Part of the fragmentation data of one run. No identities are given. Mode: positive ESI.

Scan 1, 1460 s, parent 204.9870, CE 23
MZ = 204.9869; 120.0815; 95.1210
Rel. Int. = 999; 97; 87

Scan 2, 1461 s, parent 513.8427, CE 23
MZ = 435.9172; 228.9695; 157.1384; 98.0746
Rel. Int. = 851; 999; 862; 960

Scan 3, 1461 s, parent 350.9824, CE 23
MZ = 344.0826; 282.9055; 220.9348; 202.0894; 140.8532; 128.1194; 118.1099; 90.9769; 76.8976; 55.9884
Rel. Int. = 410; 999; 443; 868; 359; 497; 341; 521; 410; 367

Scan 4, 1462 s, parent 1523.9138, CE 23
MZ = 1260.1526; 1087.2671; 845.5565; 470.2497; 368.7045; 163.9927; 160.9655
Rel. Int. = 898; 882; 827; 875; 946; 879; 999

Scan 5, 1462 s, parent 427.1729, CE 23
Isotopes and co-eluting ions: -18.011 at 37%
MZ = 427.1732; 228.9718; 228.9561; 157.0710; 146.1333
Rel. Int. = 999; 769; 352; 140; 161

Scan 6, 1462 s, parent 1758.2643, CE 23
MZ = 1428.3750; 442.2654; 202.0779
Rel. Int. = 162; 169; 999

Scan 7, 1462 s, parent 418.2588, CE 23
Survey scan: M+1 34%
MZ = 228.9680; 202.0780; 200.0075; 153.1729; 58.0821
Rel. Int. = 233; 999; 300; 216; 222

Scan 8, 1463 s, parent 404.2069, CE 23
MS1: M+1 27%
MZ = 388.2896; 319.8924; 246.8197; 233.1148; 203.0818; 202.0775; 196.2141; 103.9065
Rel. Int. = 162; 182; 189; 210; 191; 999; 160; 159

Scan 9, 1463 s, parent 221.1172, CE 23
MZ = 221.1173; 202.0776; 142.1512; 100.1122; 90.9768; 53.0123
Rel. Int. = 999; 322; 52; 48; 198; 45

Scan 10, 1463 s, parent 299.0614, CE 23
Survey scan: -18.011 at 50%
MZ = 299.0628; 290.8789; 202.0777; 105.8898
Rel. Int. = 237; 164; 999; 149

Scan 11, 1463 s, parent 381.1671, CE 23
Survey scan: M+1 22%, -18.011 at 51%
MZ = 381.1668; 234.7508; 228.9637; 203.0831; 202.0777; 146.1029; 105.9244
Rel. Int. = 999; 59; 177; 71; 334; 52; 54

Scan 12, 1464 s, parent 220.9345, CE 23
MZ = 202.0781; 128.1640; 90.9766; 54.0218
Rel. Int. = 999; 147; 764; 160

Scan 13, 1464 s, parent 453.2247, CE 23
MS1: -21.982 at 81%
MZ = 453.2247; 241.8647; 228.9658; 202.0772; 202.0678; 163.2089; 117.8958; 71.9833
Rel. Int. = 702; 158; 992; 999; 168; 162; 165; 153

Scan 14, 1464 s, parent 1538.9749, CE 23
MZ = 1511.5289; 416.2122; 345.0004; 203.0828; 202.0780; 197.6278; 191.1861
Rel. Int. = 240; 205; 191; 262; 999; 186; 200

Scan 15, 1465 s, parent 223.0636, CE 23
MZ = 223.0631; 175.8654; 119.9076; 91.8945; 77.9974; 69.9077; 65.9332
Rel. Int. = 999; 190; 174; 175; 194; 169; 218

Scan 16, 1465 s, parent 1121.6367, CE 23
MZ = 710.8968; 665.5645; 292.0162; 228.9624
Rel. Int. = 798; 806; 738; 999

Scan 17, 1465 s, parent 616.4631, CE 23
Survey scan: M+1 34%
MZ = 436.6066; 282.2324; 199.5811; 141.1642; 125.2965; 88.2903; 86.2943; 76.2724
Rel. Int. = 888; 865; 829; 999; 677; 781; 747; 770

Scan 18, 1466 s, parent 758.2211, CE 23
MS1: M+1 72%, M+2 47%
MZ = 758.2217; 503.1075; 429.0885; 415.0376; 359.0282; 355.0706; 299.0616; 281.0514; 239.0950; 221.0848
Rel. Int. = 125; 722; 661; 321; 437; 420; 999; 385; 121; 136

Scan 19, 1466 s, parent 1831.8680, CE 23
MZ = 1436.1151; 828.8652; 332.6400; 304.1822; 281.6250; 228.9687; 173.4908
Rel. Int. = 170; 161; 152; 154; 159; 999; 166

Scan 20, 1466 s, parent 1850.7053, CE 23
MZ = 1787.7515; 1685.4796; 1334.6274; 737.3333; 393.6696; 361.1624; 250.8610
Rel. Int. = 953; 999; 989; 805; 806; 807; 764

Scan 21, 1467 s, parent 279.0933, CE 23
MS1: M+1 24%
MZ = 279.0931; 266.2813; 216.2602; 214.9033; 133.0472; 61.0158
Rel. Int. = 999; 64; 73; 74; 71; 68

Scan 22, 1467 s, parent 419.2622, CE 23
MZ = 334.5796; 206.5113; 181.5591; 131.2955; 116.7906; 115.6251; 102.0295; 102.0228; 78.6169; 59.2131
Rel. Int. = 906; 957; 930; 992; 894; 773; 851; 801; 999; 849

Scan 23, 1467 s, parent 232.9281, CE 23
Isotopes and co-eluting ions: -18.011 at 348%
MZ = 98.0426; 88.9783
Rel. Int. = 897; 999

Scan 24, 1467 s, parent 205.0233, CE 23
MZ = 205.0232; 179.0327; 88.9784; 65.9402
Rel. Int. = 999; 80; 153; 74

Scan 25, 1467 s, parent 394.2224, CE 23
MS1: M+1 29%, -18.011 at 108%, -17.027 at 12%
MZ = 269.1494; 228.9694; 108.0056; 88.9783; 75.9800; 50.9753
Rel. Int. = 674; 837; 615; 999; 509; 550

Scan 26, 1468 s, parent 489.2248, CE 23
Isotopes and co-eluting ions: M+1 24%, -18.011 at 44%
MZ = 489.2254; 353.8794; 287.1266; 228.9621; 157.0804; 64.0575
Rel. Int. = 999; 48; 52; 58; 45; 61

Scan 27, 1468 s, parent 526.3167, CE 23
MZ = 418.4612; 309.8244; 299.8166; 280.8230; 83.1107
Rel. Int. = 999; 970; 932; 943; 975

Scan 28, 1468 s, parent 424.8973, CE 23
MZ = 317.3416; 285.7545; 252.7159; 211.1887; 203.0709; 86.8710; 84.0095; 65.0526
Rel. Int. = 812; 945; 999; 858; 816; 873; 881; 875

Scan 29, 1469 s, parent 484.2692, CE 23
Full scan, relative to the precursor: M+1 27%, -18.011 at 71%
MZ = 484.2740; 472.7040; 461.5349; 431.3479; 274.2535; 228.9684; 107.0791; 64.0729
Rel. Int. = 999; 398; 375; 395; 376; 643; 352; 350

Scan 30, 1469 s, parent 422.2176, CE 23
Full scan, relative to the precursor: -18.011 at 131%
MZ = 371.6629; 303.0797; 276.0148; 246.2040; 111.1504; 106.1329; 88.9783; 64.0605
Rel. Int. = 770; 903; 756; 804; 728; 747; 999; 713

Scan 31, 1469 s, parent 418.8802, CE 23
MZ = 313.9117; 288.0443; 228.9650; 208.8318; 202.0659; 199.9911; 120.9259
Rel. Int. = 805; 592; 668; 566; 999; 621; 654

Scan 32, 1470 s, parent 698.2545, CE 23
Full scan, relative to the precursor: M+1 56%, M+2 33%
MZ = 656.6014; 624.1964; 369.1222; 295.1022; 239.0954; 228.9637; 221.0849; 174.8115; 158.1078; 153.9603
Rel. Int. = 611; 607; 619; 606; 514; 999; 691; 639; 525; 533

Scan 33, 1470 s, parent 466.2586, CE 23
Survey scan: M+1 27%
MZ = 377.7750; 310.8062; 269.1946; 240.8425; 228.9651; 210.1383; 161.8202; 159.1752; 126.8682
Rel. Int. = 534; 464; 499; 463; 999; 473; 554; 477; 490

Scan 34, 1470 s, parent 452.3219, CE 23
MZ = 228.9626; 202.0895; 163.9009; 132.0786; 84.1097
Rel. Int. = 999; 952; 568; 586; 586

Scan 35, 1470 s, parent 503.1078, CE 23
MZ = 415.0382; 299.0619; 281.0512; 228.9668; 202.0894; 105.9950
Rel. Int. = 653; 999; 360; 319; 432; 240

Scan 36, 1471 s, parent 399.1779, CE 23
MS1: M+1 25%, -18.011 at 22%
MZ = 399.1777; 279.2972; 228.9617; 222.1503; 211.1343; 175.1306; 151.8636; 88.9942; 84.0489; 83.8947
Rel. Int. = 999; 21; 30; 19; 20; 24; 19; 22; 21; 21

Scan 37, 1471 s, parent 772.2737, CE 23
MZ = 624.2087; 228.9712; 228.8642; 195.8957; 175.0438; 144.1630
Rel. Int. = 602; 999; 491; 478; 500; 499

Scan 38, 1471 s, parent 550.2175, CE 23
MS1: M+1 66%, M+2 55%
MZ = 482.0870; 183.2569; 83.5002; 73.2956
Rel. Int. = 958; 733; 999; 839

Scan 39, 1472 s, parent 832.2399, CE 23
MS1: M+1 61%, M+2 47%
MZ = 734.7834; 503.1096; 429.0887; 359.0309; 355.0698; 341.0183; 299.0623; 281.0516; 239.0956; 221.0860
Rel. Int. = 95; 98; 150; 100; 999; 155; 291; 155; 228; 107

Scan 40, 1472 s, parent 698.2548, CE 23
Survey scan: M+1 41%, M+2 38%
MZ = 689.3156; 537.1230; 404.2684; 278.7132; 145.8488; 137.8991; 127.1362
Rel. Int. = 885; 905; 915; 815; 858; 999; 799

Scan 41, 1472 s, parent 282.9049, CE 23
MZ = 228.9677; 223.2016; 202.0659; 98.0000; 89.8594
Rel. Int. = 999; 409; 855; 448; 382

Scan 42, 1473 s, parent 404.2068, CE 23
MZ = 324.2135; 202.0893; 145.3809; 66.6943; 63.2794
Rel. Int. = 512; 999; 487; 515; 489

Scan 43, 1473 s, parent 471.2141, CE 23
MZ = 471.2153; 374.3274; 320.7813; 228.9655; 150.1457; 127.1009; 103.8510; 76.8984; 60.9977
Rel. Int. = 999; 243; 256; 431; 228; 253; 235; 233; 241

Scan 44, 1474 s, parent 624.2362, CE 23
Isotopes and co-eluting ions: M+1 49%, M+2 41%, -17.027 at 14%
MZ = 480.5487; 277.8527; 228.9686; 202.0894
Rel. Int. = 515; 564; 597; 999

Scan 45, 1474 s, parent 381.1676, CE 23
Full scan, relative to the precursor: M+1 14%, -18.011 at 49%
MZ = 381.1670; 275.2382; 228.9713; 228.9560; 202.0894; 184.8394; 104.0134; 67.9003; 63.0952; 62.0148
Rel. Int. = 999; 61; 334; 93; 105; 63; 56; 57; 55; 55

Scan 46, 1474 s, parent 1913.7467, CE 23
MZ = 1802.2069; 555.8629; 421.3167; 405.2765; 380.5025; 278.0716; 252.4328; 202.0893; 174.0934; 157.2130
Rel. Int. = 629; 614; 638; 560; 573; 605; 527; 999; 667; 548

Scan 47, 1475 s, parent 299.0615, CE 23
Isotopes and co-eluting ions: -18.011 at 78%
MZ = 299.0620; 228.9689; 225.1281; 202.0893; 122.1531; 79.0409; 64.9300
Rel. Int. = 999; 694; 615; 839; 388; 414; 417

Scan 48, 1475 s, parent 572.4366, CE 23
MZ = 278.8082; 244.2056; 220.8418; 147.1489
Rel. Int. = 999; 943; 859; 984

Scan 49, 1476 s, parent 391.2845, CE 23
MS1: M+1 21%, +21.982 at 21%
MZ = 350.9659; 336.2170; 244.7926; 195.0422; 100.0590
Rel. Int. = 999; 877; 805; 939; 896

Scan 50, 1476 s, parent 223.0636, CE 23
MZ = 223.0633; 207.0328; 184.8652
Rel. Int. = 999; 245; 176

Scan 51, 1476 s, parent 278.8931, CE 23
MZ = 228.9601; 187.0427; 171.0331; 111.8408; 108.9766; 59.9944; 55.0534
Rel. Int. = 999; 882; 772; 601; 646; 742; 710

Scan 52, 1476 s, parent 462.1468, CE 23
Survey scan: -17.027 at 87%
MZ = 249.9528; 117.6770; 97.7410; 88.8412; 80.2757; 56.9210; 54.1171
Rel. Int. = 842; 912; 949; 973; 963; 999; 827

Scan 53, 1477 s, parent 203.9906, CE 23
MZ = 203.9907; 194.0364; 155.9508; 118.0660; 88.9780; 58.9343
Rel. Int. = 999; 129; 98; 122; 156; 106

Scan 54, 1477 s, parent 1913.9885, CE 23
MZ = 1636.7001; 927.5814; 923.8855; 431.5750; 283.4977; 273.4676; 240.6433; 229.6138; 180.6332; 175.5903
Rel. Int. = 999; 749; 767; 802; 711; 822; 814; 762; 770; 749

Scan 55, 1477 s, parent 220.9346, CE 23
MZ = 202.0893; 175.1121; 127.9593; 90.9767; 82.0984; 52.0811
Rel. Int. = 357; 181; 183; 999; 208; 189

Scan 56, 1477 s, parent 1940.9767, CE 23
MZ = 567.5488; 361.5266; 321.7203; 211.2602; 202.0892; 171.4555; 152.7878
Rel. Int. = 506; 569; 478; 539; 999; 557; 487

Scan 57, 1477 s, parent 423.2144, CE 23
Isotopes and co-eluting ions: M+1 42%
MZ = 413.1370; 300.0068; 271.0054; 196.9798; 156.8680; 155.8700; 138.1541; 53.9477
Rel. Int. = 851; 906; 889; 914; 825; 836; 846; 999

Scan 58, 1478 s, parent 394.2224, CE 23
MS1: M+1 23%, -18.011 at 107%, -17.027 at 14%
MZ = 331.4052; 261.7358; 228.9678; 202.0776; 68.0298
Rel. Int. = 210; 173; 322; 999; 159

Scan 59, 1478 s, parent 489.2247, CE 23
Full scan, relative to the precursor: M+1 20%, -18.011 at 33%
MZ = 489.2250; 466.3702; 451.3396; 369.8757; 284.3215; 228.9746; 228.9592; 203.0850; 202.0776; 156.9578
Rel. Int. = 999; 66; 68; 75; 63; 106; 189; 56; 311; 56

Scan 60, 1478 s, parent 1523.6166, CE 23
MZ = 1317.5055; 752.9629; 312.5705; 304.1107; 302.7807; 269.0704; 202.0775
Rel. Int. = 227; 193; 212; 212; 183; 204; 999

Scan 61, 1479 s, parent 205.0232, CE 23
MZ = 205.0231; 202.0777; 150.8140; 88.9783
Rel. Int. = 999; 567; 75; 157

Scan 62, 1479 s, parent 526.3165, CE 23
MZ = 509.9577; 406.0573; 235.0695; 228.9673; 204.7759; 202.0780; 118.9271; 116.1495; 76.0396; 69.9179
Rel. Int. = 165; 145; 140; 300; 159; 999; 132; 156; 155; 156

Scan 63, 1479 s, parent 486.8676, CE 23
MZ = 228.9673; 205.0350; 203.1307; 202.0778; 80.0654
Rel. Int. = 235; 175; 179; 999; 151

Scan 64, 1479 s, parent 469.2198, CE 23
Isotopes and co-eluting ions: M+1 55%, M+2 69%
MZ = 469.2172; 433.4907; 321.0225; 203.0823; 202.0774; 72.8759; 71.0372
Rel. Int. = 836; 145; 147; 222; 999; 140; 150

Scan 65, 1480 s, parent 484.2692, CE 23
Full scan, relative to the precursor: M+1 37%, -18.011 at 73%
MZ = 484.2754; 259.7248; 251.8690; 228.9662; 202.0775; 113.0472; 108.1337; 81.9434
Rel. Int. = 498; 159; 148; 284; 999; 158; 150; 174

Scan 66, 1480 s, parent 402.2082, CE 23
MZ = 399.0970; 379.0870; 296.9708; 228.9661; 207.8985; 202.0779; 50.0098
Rel. Int. = 160; 145; 136; 999; 134; 608; 145

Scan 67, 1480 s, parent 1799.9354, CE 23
MZ = 1609.1550; 1452.7585; 461.8770; 288.5887; 282.8710; 233.2632; 228.9711; 202.0781; 168.6224; 150.3640
Rel. Int. = 281; 280; 250; 237; 239; 244; 271; 999; 250; 248

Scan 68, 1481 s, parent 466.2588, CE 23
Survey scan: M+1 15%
MZ = 431.4940; 190.0095; 74.0579; 72.8844; 55.0696
Rel. Int. = 914; 999; 895; 946; 954

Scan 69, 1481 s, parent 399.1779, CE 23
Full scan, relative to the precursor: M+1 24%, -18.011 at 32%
MZ = 399.1776; 258.0445; 184.5081; 109.8305; 89.2839; 83.0290; 65.1724; 52.8852; 51.1209
Rel. Int. = 999; 23; 24; 24; 20; 20; 20; 19; 20

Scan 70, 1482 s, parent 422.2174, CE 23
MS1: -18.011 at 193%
MZ = 290.9869; 240.2812; 202.0892; 153.1387; 121.8657; 118.1012; 53.9773
Rel. Int. = 521; 558; 999; 592; 497; 518; 489

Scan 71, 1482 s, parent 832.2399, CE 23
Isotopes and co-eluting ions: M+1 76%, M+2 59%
MZ = 503.1088; 429.0889; 415.0374; 375.7941; 355.0700; 299.0624; 281.0511; 228.9648; 221.0847; 107.9669
Rel. Int. = 157; 145; 143; 103; 999; 331; 217; 148; 174; 109

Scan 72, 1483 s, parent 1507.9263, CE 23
MZ = 720.1384; 424.6339; 315.8002; 241.3865; 235.4311; 202.0893; 195.3603; 155.7916
Rel. Int. = 510; 494; 482; 451; 478; 999; 442; 472

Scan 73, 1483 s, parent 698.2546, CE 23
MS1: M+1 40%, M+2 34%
MZ = 463.1483; 295.1031; 292.8585; 282.0672; 242.2647; 228.9625; 221.0837; 202.2054; 154.0608; 92.0766
Rel. Int. = 494; 558; 392; 479; 421; 999; 498; 418; 486; 398

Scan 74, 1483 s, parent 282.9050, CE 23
MZ = 234.9611; 50.0145
Rel. Int. = 999; 952

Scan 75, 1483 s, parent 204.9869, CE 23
MZ = 204.9868; 173.1010; 90.0736; 88.9782; 84.9600; 84.1107; 82.0385; 48.0002
Rel. Int. = 999; 110; 91; 169; 93; 100; 111; 115

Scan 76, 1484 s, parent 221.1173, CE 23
MZ = 221.1172; 176.2234; 152.1504; 90.9767
Rel. Int. = 999; 41; 42; 244

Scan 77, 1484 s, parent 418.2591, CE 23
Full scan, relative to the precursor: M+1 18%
MZ = 414.9439; 325.1043; 293.0222; 289.9560; 269.8970; 228.9712; 198.0479; 180.9449; 147.0526; 56.9250
Rel. Int. = 777; 796; 960; 758; 900; 999; 818; 854; 924; 768

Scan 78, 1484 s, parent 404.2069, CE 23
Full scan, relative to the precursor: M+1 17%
MZ = 296.6907; 290.9691; 228.9721; 202.0894; 174.8331; 168.8837; 166.8911; 138.0489; 62.0214
Rel. Int. = 636; 655; 638; 999; 556; 619; 639; 567; 578

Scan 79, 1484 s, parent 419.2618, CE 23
MZ = 417.0398; 333.7348; 288.7967; 180.0967; 78.9952; 76.9068; 68.9238; 58.0324; 52.9497
Rel. Int. = 999; 877; 909; 878; 844; 878; 799; 850; 855

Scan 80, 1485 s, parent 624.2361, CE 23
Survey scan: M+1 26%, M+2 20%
MZ = 322.3275; 293.7665; 228.9674; 120.8210; 108.1624; 86.2726; 78.2939; 73.1114
Rel. Int. = 615; 633; 999; 537; 734; 621; 611; 767

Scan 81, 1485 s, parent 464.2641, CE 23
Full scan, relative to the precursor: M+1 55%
MZ = 353.7538; 228.9700; 219.9427; 68.8929
Rel. Int. = 155; 999; 142; 133

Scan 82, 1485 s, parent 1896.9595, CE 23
MZ = 1578.3625; 1487.8593; 982.9465; 689.7145; 527.1696; 501.6328; 241.9702; 213.4683; 200.4036; 155.1076
Rel. Int. = 999; 938; 790; 972; 863; 839; 790; 975; 846; 944

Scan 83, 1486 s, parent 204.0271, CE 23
MZ = 204.0271; 202.0893
Rel. Int. = 999; 233

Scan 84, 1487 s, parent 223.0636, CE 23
MZ = 223.0634; 216.8378; 202.0895; 146.8938; 79.1000
Rel. Int. = 999; 161; 250; 131; 159

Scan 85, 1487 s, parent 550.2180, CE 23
MZ = 547.9578; 536.1600; 452.2357; 363.0820; 238.0066; 228.9647; 202.0893; 147.9740
Rel. Int. = 511; 467; 490; 457; 460; 999; 899; 464

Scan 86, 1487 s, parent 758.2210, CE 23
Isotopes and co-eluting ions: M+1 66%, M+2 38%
MZ = 503.1078; 429.0888; 415.0365; 359.0284; 355.0702; 341.0174; 299.0616; 281.0508; 221.0846; 149.0453
Rel. Int. = 510; 642; 443; 347; 379; 224; 999; 375; 197; 226

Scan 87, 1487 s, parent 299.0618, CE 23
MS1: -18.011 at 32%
MZ = 299.0631; 228.9615; 126.1558; 63.9339; 54.0364
Rel. Int. = 999; 691; 644; 698; 557

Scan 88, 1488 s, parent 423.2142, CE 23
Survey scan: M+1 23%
MZ = 423.2136; 228.9656; 197.0898; 110.9030
Rel. Int. = 999; 305; 46; 50

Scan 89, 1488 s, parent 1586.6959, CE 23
MZ = 777.7878; 767.3269; 757.9728; 723.8664; 559.9137; 520.3120; 302.5905; 284.8949; 228.9704; 202.0893
Rel. Int. = 665; 717; 654; 681; 681; 656; 646; 660; 745; 999

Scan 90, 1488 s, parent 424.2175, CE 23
MZ = 424.2167; 228.9628; 195.9399; 59.8977
Rel. Int. = 999; 231; 170; 156

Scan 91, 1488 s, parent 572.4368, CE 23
MZ = 276.4089; 228.9695; 70.6406; 67.8369
Rel. Int. = 619; 999; 711; 700

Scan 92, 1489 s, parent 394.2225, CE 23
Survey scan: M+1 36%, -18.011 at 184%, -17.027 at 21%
MZ = 314.9995; 293.1274; 290.9570; 228.9649; 198.0987; 151.8263; 72.0325
Rel. Int. = 691; 658; 622; 999; 675; 693; 804

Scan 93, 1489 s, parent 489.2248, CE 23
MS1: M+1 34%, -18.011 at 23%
MZ = 489.2251; 454.7698; 350.9444; 270.8120; 249.2610; 243.7267; 228.9622; 202.0892; 119.1618; 106.0631
Rel. Int. = 999; 56; 50; 49; 51; 55; 79; 89; 50; 51

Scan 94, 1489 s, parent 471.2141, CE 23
MZ = 471.2152; 417.3995; 386.7876; 228.9623; 138.0753
Rel. Int. = 999; 197; 189; 243; 195

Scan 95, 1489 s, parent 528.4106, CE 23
MZ = 519.0303; 510.4291; 503.5465; 496.4421; 291.0385; 205.0010; 192.7923; 189.9145; 181.9621; 168.9496
Rel. Int. = 999; 875; 800; 711; 786; 795; 850; 700; 791; 865

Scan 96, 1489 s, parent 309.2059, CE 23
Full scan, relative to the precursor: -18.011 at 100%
MZ = 264.9900; 261.8787; 202.0894; 152.0590; 97.9873; 59.0643
Rel. Int. = 485; 516; 999; 507; 484; 529

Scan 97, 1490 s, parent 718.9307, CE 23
MZ = 655.4579; 376.7804; 228.9621; 130.0326; 88.9779
Rel. Int. = 164; 179; 999; 160; 182

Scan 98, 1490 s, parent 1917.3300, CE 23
MZ = 1744.9089; 580.1717; 554.0681; 484.0532; 466.2547; 228.9703; 202.0893; 194.3782; 168.3632
Rel. Int. = 222; 194; 182; 181; 208; 999; 329; 193; 166

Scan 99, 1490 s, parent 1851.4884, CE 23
MZ = 1757.3971; 402.1153; 312.4336; 278.1763; 243.5236; 236.8319; 232.4961; 202.0892; 196.3165; 171.4762
Rel. Int. = 699; 608; 610; 692; 642; 706; 659; 999; 614; 571

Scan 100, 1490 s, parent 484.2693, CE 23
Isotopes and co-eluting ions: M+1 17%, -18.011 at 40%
MZ = 484.2740; 441.2118; 275.9270; 228.9637; 202.0895; 158.8579; 136.1358; 127.9486; 109.9654; 61.9034
Rel. Int. = 999; 348; 346; 632; 726; 377; 341; 454; 379; 356

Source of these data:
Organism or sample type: Homo sapiens
Mass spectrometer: Thermo Orbitrap Exploris 240
Strain: HFF-hTERT fibroblasts
Material: cultured fibroblast cells
Treatment: mock infection
Time: 72 hours post infection
Sample: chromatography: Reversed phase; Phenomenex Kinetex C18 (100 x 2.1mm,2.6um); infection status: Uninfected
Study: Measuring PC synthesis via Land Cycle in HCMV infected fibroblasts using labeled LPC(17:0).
